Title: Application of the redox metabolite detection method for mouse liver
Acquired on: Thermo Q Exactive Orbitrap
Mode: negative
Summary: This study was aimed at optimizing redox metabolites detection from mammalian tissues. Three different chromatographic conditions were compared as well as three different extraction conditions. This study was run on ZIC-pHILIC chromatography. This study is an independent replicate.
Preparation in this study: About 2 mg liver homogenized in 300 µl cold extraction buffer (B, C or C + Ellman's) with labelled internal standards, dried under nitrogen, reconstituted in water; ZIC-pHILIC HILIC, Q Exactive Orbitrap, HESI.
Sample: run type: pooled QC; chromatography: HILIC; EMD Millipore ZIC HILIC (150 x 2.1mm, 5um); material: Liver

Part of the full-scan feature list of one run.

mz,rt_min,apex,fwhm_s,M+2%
304.061,14.08,7.8e4,4,-
426.937,14.08,7.3e4,3,-
171.007,14.08,7.1e4,12,-
346.056,14.08,7.1e4,5,-
133.014,14.08,6.7e4,6,-
260.993,14.08,6.4e4,4,-
340.125,14.08,6.0e4,3,-
185.091,14.08,5.5e4,26,-
276.987,14.08,4.4e4,3,-
275.013,14.08,3.9e4,3,-
229.987,14.08,3.9e4,2,-
416.947,14.08,3.7e4,5,-
362.993,14.08,3.6e4,4,-
321.985,14.08,3.2e4,3,-
288.918,14.08,2.8e4,6,-
123.999,14.08,2.7e4,5,-
350.976,14.08,2.6e4,3,-
285.038,14.11,3.3e4,18,-
153.092,14.11,2.7e4,103,-
198.954,14.13,6.8e4,308,-
115.076,14.16,3.3e5,38,-
351.010,14.16,4.0e4,6,-
93.019,14.16,4.0e4,23,-
185.118,14.16,3.5e4,49,-
164.955,14.16,2.5e4,15,-
307.989,14.18,4.3e4,3,-
570.998,14.18,4.1e4,5,-
351.057,14.18,7.8e4,5,-
219.066,14.18,2.9e4,25,-
340.125,14.18,2.6e4,6,-
125.061,14.18,2.6e4,31,-
230.076,14.21,2.6e4,8,-
137.025,14.23,4.0e4,219,-
244.167,14.23,3.6e4,18,-
116.960,14.26,4.5e4,168,-
141.019,14.26,2.8e4,62,-
503.055,14.28,3.6e4,3,-
155.072,14.31,3.0e4,122,-
121.030,14.33,2.8e5,30,-
115.076,14.36,3.5e5,42,-
